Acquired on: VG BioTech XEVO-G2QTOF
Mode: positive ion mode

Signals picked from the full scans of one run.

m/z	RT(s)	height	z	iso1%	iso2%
147.970	779	8.1e2	-	-	-
241.883	779	9.5e2	-	-	-
156.989	779	3.8e2	-	-	-
453.782	780	6.3e2	-	-	-
494.810	780	4.3e2	-	-	-
126.955	780	3.8e2	-	-	-
183.985	780	6.0e2	-	-	-
287.890	780	6.0e2	-	-	-
142.960	780	5.5e2	-	-	-
275.889	780	5.1e2	-	-	-
276.898	780	4.9e2	-	-	-
303.882	781	7.4e2	-	-	-
187.958	781	5.2e2	-	-	-
110.521	781	4.4e2	-	-	-
167.981	781	4.2e2	-	-	-
303.886	781	7.3e2	-	-	-
131.968	781	3.6e2	-	-	-
187.961	781	5.6e2	-	-	-
282.909	781	4.8e2	-	-	-
170.982	781	4.6e2	-	-	-
304.889	781	4.3e2	-	-	-
287.887	781	4.8e2	-	-	-
172.954	781	3.6e2	-	-	-
180.991	781	7.0e2	-	-	-
241.885	782	7.8e2	-	-	-
153.011	782	7.4e2	-	-	-
453.790	782	6.8e2	-	-	-
276.895	782	5.4e2	-	-	-
126.958	782	3.6e2	-	-	-
127.967	782	3.5e2	-	-	-
184.960	782	4.2e2	-	-	-
152.995	782	3.7e2	-	-	-
275.892	782	3.9e2	-	-	-
494.814	782	3.7e2	-	-	-
275.889	782	4.1e2	-	-	-
182.960	782	3.8e2	-	-	-
254.918	782	3.7e2	-	-	-
303.883	782	9.6e2	-	-	-
172.957	782	5.6e2	-	-	-
141.981	783	5.8e2	-	-	-
112.018	783	3.7e2	-	-	-
117.934	783	5.7e2	-	-	-
195.992	783	5.6e2	-	-	-
187.957	783	5.1e2	-	-	-
236.938	783	4.1e2	-	-	-
241.881	783	4.6e2	-	-	-
139.987	783	4.9e2	-	-	-
142.961	784	5.2e2	-	-	-
112.956	784	4.7e2	-	-	-
137.991	784	3.9e2	-	-	-
180.990	784	5.7e2	-	-	-
276.896	784	4.7e2	-	-	-
494.816	785	3.9e2	-	-	-
287.888	785	6.6e2	-	-	-
141.984	785	4.0e2	-	-	-
184.961	785	4.1e2	-	-	-
126.975	785	3.8e2	-	-	-
131.969	785	4.2e2	-	-	-
139.991	785	3.6e2	-	-	-
246.864	785	4.0e2	-	-	-
187.956	785	5.4e2	-	-	-
195.995	786	4.5e2	-	-	-
453.779	786	5.5e2	-	-	-
145.930	786	7.5e2	-	-	-
147.971	786	4.4e2	-	-	-
453.792	786	4.8e2	1	34	-
114.969	786	3.6e2	-	-	-
275.891	786	3.5e2	-	-	-
187.959	787	3.9e2	-	-	-
139.987	787	5.6e2	-	-	-
276.893	787	4.3e2	-	-	-
180.990	787	4.5e2	-	-	-
246.865	787	4.1e2	-	-	-
141.983	788	4.6e2	-	-	-
186.982	788	3.6e2	-	-	-
182.964	788	5.3e2	-	-	-
241.888	788	3.7e2	-	-	-
145.932	788	5.8e2	-	-	-
276.897	788	4.5e2	-	-	-
128.971	788	4.8e2	-	-	-
153.008	788	3.5e2	-	-	-
184.964	789	4.1e2	-	-	-
246.861	789	4.1e2	-	-	-
453.783	789	6.0e2	-	-	-
111.987	789	4.2e2	-	-	-
195.992	789	3.9e2	-	-	-
287.888	789	6.6e2	-	-	-
128.969	789	4.1e2	-	-	-
453.773	789	3.8e2	-	-	-
180.988	789	3.6e2	-	-	-
126.968	790	3.7e2	-	-	-
114.968	790	3.7e2	-	-	-
111.984	790	6.6e2	-	-	-
241.882	790	3.8e2	-	-	-
117.935	790	6.1e2	-	-	-
195.995	791	4.7e2	1	16	-
187.959	791	3.5e2	-	-	-
156.963	791	5.2e2	-	-	-
153.008	791	4.6e2	-	-	-
139.967	791	4.2e2	-	-	-
159.960	791	6.5e2	-	-	-
276.898	791	4.3e2	-	-	-
303.885	792	4.6e2	-	-	-
142.958	792	3.8e2	-	-	-
126.959	792	3.9e2	-	-	-
154.968	792	3.7e2	-	-	-
182.962	792	5.6e2	-	-	-
111.987	792	3.8e2	-	-	-
159.965	792	7.9e2	-	-	-
303.882	792	5.0e2	-	-	-
303.887	793	4.2e2	-	-	-
126.970	793	3.6e2	-	-	-
89.507	794	4.7e2	-	-	-
135.947	794	4.4e2	-	-	-
241.887	794	3.7e2	-	-	-
142.961	794	6.2e2	-	-	-
159.965	794	7.2e2	-	-	-
287.887	794	3.5e2	-	-	-
246.862	794	4.1e2	-	-	-
139.988	794	4.0e2	-	-	-
111.020	795	4.9e2	-	-	-
143.962	795	4.0e2	-	-	-
139.964	796	5.5e2	-	-	-
182.963	796	3.7e2	-	-	-
163.940	796	5.6e2	-	-	-
183.986	796	5.7e2	-	-	-
182.961	796	4.8e2	-	-	-
159.964	796	8.1e2	1	12	-
180.989	796	4.0e2	-	-	-
163.939	796	4.3e2	-	-	-
453.789	796	4.0e2	-	-	-
184.985	797	8.2e2	-	-	-
145.932	797	4.6e2	-	-	-
111.020	798	4.4e2	-	-	-
159.966	798	7.9e2	-	-	-
142.960	798	5.4e2	-	-	-
143.958	798	3.9e2	-	-	-
139.963	799	6.9e2	-	-	-
258.888	799	6.7e2	-	-	-
199.985	799	5.3e2	-	-	-
154.968	799	3.6e2	-	-	-
145.931	799	4.9e2	-	-	-
163.939	800	4.8e2	-	-	-
156.964	800	4.0e2	-	-	-
159.968	800	8.6e2	-	-	-
110.021	800	5.4e2	-	-	-
453.785	800	4.0e2	-	-	-
111.021	800	4.2e2	-	-	-
156.967	801	5.6e2	-	-	-
141.984	801	4.1e2	-	-	-
117.934	801	5.5e2	-	-	-
163.943	802	5.7e2	-	-	-
143.956	802	4.2e2	-	-	-
258.886	802	6.5e2	-	-	-
139.963	802	5.6e2	-	-	-
110.019	802	3.6e2	-	-	-
163.939	803	6.3e2	-	-	-
184.986	804	9.8e2	-	-	-
118.943	804	4.6e2	-	-	-
117.936	804	4.5e2	-	-	-
135.945	805	6.6e2	-	-	-
258.888	805	5.8e2	-	-	-
142.961	806	5.0e2	-	-	-
159.967	806	8.1e2	-	-	-
258.887	807	4.3e2	-	-	-
145.930	807	6.1e2	-	-	-
163.945	808	4.1e2	-	-	-
117.935	808	5.4e2	-	-	-
118.941	808	5.8e2	-	-	-
182.958	808	3.6e2	-	-	-
183.987	809	4.2e2	-	-	-
184.986	811	6.9e2	1	11	-
187.960	811	3.7e2	-	-	-
182.963	812	3.6e2	-	-	-
159.970	812	5.0e2	-	-	-
97.967	812	5.0e2	-	-	-
96.961	812	4.0e2	-	-	-
117.937	813	5.0e2	-	-	-
117.935	813	5.8e2	-	-	-
118.942	814	6.4e2	-	-	-
97.969	815	5.6e2	-	-	-
154.994	815	4.6e2	-	-	-
135.945	815	1.0e3	-	-	-
139.963	815	4.4e2	-	-	-
183.989	815	3.5e2	-	-	-
187.962	815	4.2e2	-	-	-
182.963	815	3.6e2	-	-	-
159.964	816	6.4e2	-	-	-
143.959	817	5.7e2	-	-	-
118.943	817	7.7e2	-	-	-
142.962	817	4.3e2	-	-	-
159.968	818	7.3e2	-	-	-
117.936	818	5.1e2	-	-	-
184.985	818	5.7e2	-	-	-
97.972	819	3.5e2	-	-	-
169.977	819	4.1e2	-	-	-
146.937	820	4.1e2	-	-	-
184.984	820	5.3e2	-	-	-
142.960	820	5.1e2	-	-	-
145.929	820	5.4e2	-	-	-
